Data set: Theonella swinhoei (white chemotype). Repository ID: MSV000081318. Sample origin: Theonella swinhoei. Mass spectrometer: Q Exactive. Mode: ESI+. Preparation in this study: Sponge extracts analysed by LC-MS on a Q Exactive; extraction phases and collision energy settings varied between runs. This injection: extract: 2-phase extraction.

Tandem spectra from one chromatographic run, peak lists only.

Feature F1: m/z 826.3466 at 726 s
120.081	7
165.070	8
166.078	15
181.101	33
182.105	5
191.085	4
194.073	7
209.096	100
210.100	14
226.123	14

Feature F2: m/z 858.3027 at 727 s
120.081	7
165.070	10
166.078	17
181.101	34
182.105	6
191.086	5
194.073	8
209.096	100
210.100	17
226.123	16

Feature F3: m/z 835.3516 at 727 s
120.081	5
165.070	6
166.078	12
181.101	28
182.105	5
194.073	6
209.096	100
210.100	18
226.123	16

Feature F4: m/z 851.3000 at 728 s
120.081	6
165.070	9
166.078	16
181.101	33
182.105	4
191.086	4
194.072	9
209.096	100
210.100	18
226.123	14
841.888	4
848.897	4
849.410	4

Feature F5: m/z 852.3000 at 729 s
120.081	4
165.070	10
166.078	16
181.101	35
182.105	6
191.086	4
194.073	7
209.096	100
210.100	18
226.123	14

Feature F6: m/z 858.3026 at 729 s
120.081	7
165.070	10
166.078	19
181.101	36
182.105	7
191.086	6
194.073	9
209.096	100
210.100	23
212.107	4
219.092	5
226.123	16

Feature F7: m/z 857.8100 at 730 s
120.081	5
165.070	9
166.078	16
181.101	35
191.085	4
194.073	7
209.096	100
210.100	15
226.123	15

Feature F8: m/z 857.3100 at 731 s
120.081	6
165.070	8
166.078	15
181.101	32
182.105	4
194.073	7
209.096	100
210.100	12
226.123	15

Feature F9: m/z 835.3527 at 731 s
120.081	7
165.070	7
166.078	16
181.101	31
182.105	5
191.086	5
194.073	7
209.096	100
210.100	16
226.123	18

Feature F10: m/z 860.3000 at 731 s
120.081	7
165.070	8
166.078	16
181.101	33
182.105	5
191.086	5
194.073	8
209.096	100
210.100	21
219.092	4
226.123	14

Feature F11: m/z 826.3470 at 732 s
120.081	6
165.070	7
166.078	16
181.101	35
182.105	5
194.073	6
209.096	100
210.100	17
226.122	13

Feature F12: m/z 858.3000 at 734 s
120.081	6
165.070	9
166.078	18
181.101	34
182.105	5
191.086	4
194.073	8
209.096	100
210.100	16
226.123	16

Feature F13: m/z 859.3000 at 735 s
120.081	5
165.070	9
166.078	17
181.101	35
182.105	5
191.086	5
194.073	8
209.096	100
210.100	17
226.123	13

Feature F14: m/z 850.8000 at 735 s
120.081	5
165.070	9
166.078	17
181.101	31
182.105	5
191.086	5
194.073	9
209.096	100
210.100	14
226.123	14
841.892	4

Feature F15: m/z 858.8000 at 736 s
120.081	6
165.070	9
166.078	17
181.101	32
182.105	4
191.086	4
194.073	8
209.096	100
210.100	18
226.123	16

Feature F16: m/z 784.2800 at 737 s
120.081	4
165.070	4
166.078	14
181.101	34
194.074	7
209.096	100
210.100	18
226.123	12

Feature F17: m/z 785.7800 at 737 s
120.081	4
165.070	7
166.078	15
181.101	31
194.073	4
209.096	100
210.099	15
226.123	15

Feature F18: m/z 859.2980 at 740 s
120.081	6
165.070	9
166.078	17
181.101	34
182.105	6
191.086	4
194.073	7
209.096	100
210.100	20
226.123	14

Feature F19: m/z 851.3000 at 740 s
120.081	6
165.070	9
166.078	16
181.101	35
182.105	4
191.085	6
194.073	9
209.096	100
210.100	17
226.123	14

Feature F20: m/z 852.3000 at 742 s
120.081	6
165.070	13
166.078	17
181.101	35
182.105	8
191.086	6
194.072	10
209.096	100
210.100	19
226.123	16

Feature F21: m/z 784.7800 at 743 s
165.070	7
166.078	13
181.101	35
194.073	7
209.096	100
210.100	20
226.122	13

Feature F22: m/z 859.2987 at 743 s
120.081	6
165.070	11
166.078	17
181.101	37
182.105	6
191.086	7
194.073	9
209.096	100
210.100	22
219.092	5
226.123	13

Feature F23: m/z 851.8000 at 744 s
165.070	8
166.078	17
181.101	33
182.104	6
194.073	9
209.096	100
210.100	18
226.123	16

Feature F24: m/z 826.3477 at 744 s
120.081	11
165.070	5
166.078	16
181.101	32
194.073	5
209.096	100
210.099	15
226.123	10

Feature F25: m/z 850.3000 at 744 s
120.081	7
165.070	6
166.078	13
181.101	31
182.105	6
191.086	4
194.073	7
209.096	100
210.099	16
226.123	14

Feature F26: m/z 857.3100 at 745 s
120.081	5
165.070	8
166.078	14
181.101	31
191.086	4
194.073	8
209.096	100
210.100	12
226.123	14

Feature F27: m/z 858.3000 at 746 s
120.081	7
165.070	7
166.078	16
181.101	34
182.105	5
191.086	4
194.073	7
209.096	100
210.100	16
226.123	16

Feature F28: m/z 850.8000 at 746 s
120.081	6
165.070	8
166.078	15
181.101	36
182.105	6
194.073	8
209.096	100
210.100	17
226.123	14

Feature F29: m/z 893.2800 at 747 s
209.096	42
767.743	26
781.239	63
781.743	63
782.239	63
782.742	50
783.237	24
791.248	27
803.252	71
803.750	76
804.254	100
804.753	62
805.256	36
812.261	41
812.768	29
813.259	75
813.751	34
814.256	33

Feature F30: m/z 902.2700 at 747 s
166.077	6
181.101	18
209.096	100
210.101	19
226.122	20
326.349	5
505.067	5
744.722	6

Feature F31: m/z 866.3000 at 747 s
120.081	5
165.070	10
166.078	16
181.101	38
182.105	6
191.086	5
194.073	10
209.096	100
210.100	16
226.123	14

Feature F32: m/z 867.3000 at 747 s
120.081	6
165.070	10
166.078	18
181.101	36
182.105	6
191.086	5
194.073	8
209.096	100
210.100	19
226.123	14

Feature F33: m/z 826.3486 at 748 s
165.070	5
166.078	7
181.102	28
209.096	100
210.100	13
226.123	11

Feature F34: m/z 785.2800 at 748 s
120.081	8
166.078	10
181.101	25
209.096	100
210.100	12
226.123	13

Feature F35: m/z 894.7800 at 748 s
209.096	56
768.237	32
781.246	53
781.736	62
782.238	80
782.740	70
790.747	30
791.251	45
803.252	82
803.753	67
804.252	100
804.748	89
805.247	54
812.261	35
812.758	58
813.262	61
813.753	63
814.262	42

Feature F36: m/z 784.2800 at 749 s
120.081	4
166.078	15
181.101	27
194.073	7
209.096	100
210.099	13
226.122	13

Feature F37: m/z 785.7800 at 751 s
120.081	10
166.078	14
181.101	36
194.073	8
209.096	100
210.099	16
226.123	16

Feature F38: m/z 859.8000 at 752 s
120.081	5
165.070	9
166.078	15
181.101	37
182.105	5
191.086	4
194.073	8
209.096	100
210.100	20
226.123	14

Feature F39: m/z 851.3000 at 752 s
120.081	4
165.070	4
166.078	14
181.101	32
209.097	100
210.100	12
226.123	15
831.448	8

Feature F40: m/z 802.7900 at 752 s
120.081	12
165.070	7
166.078	13
181.102	30
182.105	5
194.073	8
209.096	100
210.100	17
226.123	15

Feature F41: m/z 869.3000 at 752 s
120.081	6
165.070	11
166.078	17
167.081	5
181.101	37
182.105	10
191.086	5
194.073	9
209.096	100
210.100	31
211.102	5
219.092	4
226.123	16
227.126	5

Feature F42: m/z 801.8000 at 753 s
120.081	10
165.070	5
166.078	13
181.101	26
194.073	6
209.096	100
210.100	14
226.123	13

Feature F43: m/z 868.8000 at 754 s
120.081	6
165.070	11
166.078	19
167.081	4
181.101	37
182.105	8
191.086	5
194.073	10
209.096	100
210.100	26
226.123	14

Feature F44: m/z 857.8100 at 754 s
120.081	6
165.070	10
166.078	15
181.101	32
191.085	4
194.073	7
209.096	100
210.099	14
226.123	16

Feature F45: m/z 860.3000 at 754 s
120.081	4
165.070	10
166.078	17
181.101	32
182.105	5
194.073	6
209.096	100
210.100	20
226.123	14

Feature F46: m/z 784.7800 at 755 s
120.081	10
166.078	14
181.101	29
209.096	100
210.100	15
226.123	11

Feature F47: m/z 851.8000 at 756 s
120.081	5
165.070	6
166.077	16
181.101	37
194.073	5
209.096	100
210.100	15
226.122	14
831.459	5
842.041	5

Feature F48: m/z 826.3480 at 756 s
120.081	17
165.070	4
166.078	11
181.101	30
194.073	4
209.096	100
210.099	16
226.123	11

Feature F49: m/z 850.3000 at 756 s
165.070	7
166.078	17
181.101	32
194.072	11
209.096	100
210.100	18
226.123	7
831.449	4
841.398	6
841.882	5
842.389	5

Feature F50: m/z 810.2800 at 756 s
120.081	20
165.070	6
166.078	14
181.101	28
194.073	6
209.096	100
210.099	17
226.122	14

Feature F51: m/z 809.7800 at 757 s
120.081	17
166.078	12
181.101	26
182.105	6
194.073	6
209.096	100
210.100	14
226.124	13

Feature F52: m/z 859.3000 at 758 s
120.081	8
165.070	10
166.078	19
181.101	34
191.086	6
194.073	7
209.096	100
210.100	16
226.123	16

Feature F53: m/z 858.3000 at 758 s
120.081	7
165.070	8
166.078	18
181.101	31
194.073	7
209.096	100
210.100	13
226.123	13

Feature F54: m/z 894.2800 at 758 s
209.096	45
772.237	37
781.241	69
781.741	43
782.239	85
782.740	66
783.243	35
790.238	40
791.247	46
803.250	51
803.753	49
804.253	100
804.752	79
805.255	34
812.759	32
813.266	81
813.762	63
814.260	35

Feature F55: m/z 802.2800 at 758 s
120.081	11
165.070	4
166.078	10
181.102	29
182.105	4
194.073	6
209.096	100
210.100	16
226.123	11

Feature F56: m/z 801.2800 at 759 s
120.081	12
165.070	5
166.078	11
181.101	29
182.105	6
191.086	4
194.073	6
209.096	100
210.099	13
226.123	14

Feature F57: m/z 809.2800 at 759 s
120.081	17
165.070	6
166.078	13
181.101	24
194.073	5
209.096	100
210.100	16
226.123	13
296.130	5

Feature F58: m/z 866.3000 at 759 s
120.081	5
165.070	9
166.078	16
181.101	34
182.105	5
194.073	9
209.096	100
210.100	16
226.123	13

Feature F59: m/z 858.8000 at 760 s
165.070	9
166.078	16
181.101	30
209.096	100
210.100	17
226.123	12

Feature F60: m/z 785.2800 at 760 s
120.081	15
166.078	13
181.101	38
191.087	5
194.074	6
209.096	100
210.101	15
226.123	19
783.288	4

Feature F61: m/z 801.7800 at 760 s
120.081	11
165.070	5
166.078	10
181.101	26
194.073	7
209.096	100
210.100	18
219.092	4
226.123	15

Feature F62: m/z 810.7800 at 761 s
120.081	17
165.070	5
166.078	12
181.101	26
184.112	5
194.073	5
209.096	100
210.099	16
226.123	12
674.281	4

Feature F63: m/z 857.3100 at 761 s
165.070	8
166.078	15
181.101	33
194.073	4
209.096	100
210.100	14
226.123	16

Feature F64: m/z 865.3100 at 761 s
120.081	5
165.070	9
166.078	15
181.101	36
182.105	5
194.073	8
209.096	100
210.100	15
226.123	14

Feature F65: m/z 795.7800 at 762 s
120.081	15
166.077	12
181.102	30
194.073	7
209.096	100
210.100	17
226.122	19

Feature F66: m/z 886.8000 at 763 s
165.070	6
166.078	11
181.101	24
182.105	6
184.113	5
194.073	5
209.096	100
210.100	22
211.102	5
226.123	20
227.126	7
717.220	5
718.226	7
795.271	7
795.772	9
796.272	14
796.769	15
797.280	4

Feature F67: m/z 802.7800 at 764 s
120.081	15
165.070	7
166.078	13
181.101	28
182.105	5
191.085	5
194.073	7
209.096	100
210.100	16
226.123	16

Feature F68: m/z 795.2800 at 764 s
120.081	14
166.078	12
181.101	27
194.073	7
209.096	100
210.099	17
226.123	13

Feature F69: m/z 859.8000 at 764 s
120.081	5
165.070	5
166.078	18
181.101	32
194.073	11
209.096	100
210.100	16
226.123	17

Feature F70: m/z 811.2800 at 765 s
120.081	17
165.070	6
166.078	12
181.101	30
184.113	5
194.073	7
209.096	100
210.099	19
226.123	11

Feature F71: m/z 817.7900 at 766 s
120.081	16
165.070	6
166.078	12
181.102	27
194.073	6
209.096	100
210.100	16
226.123	14

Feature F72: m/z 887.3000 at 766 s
166.078	12
181.101	23
194.073	4
209.096	100
210.100	22
226.123	23
718.223	5
718.723	5
795.269	14
795.772	13
796.262	22
796.770	13
797.278	5
797.776	9

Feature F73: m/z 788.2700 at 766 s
120.081	16
166.078	11
181.101	26
209.096	100
210.100	14
226.123	12

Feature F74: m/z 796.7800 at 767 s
120.081	20
166.078	6
181.101	27
182.104	5
209.096	100
210.099	21
226.122	17
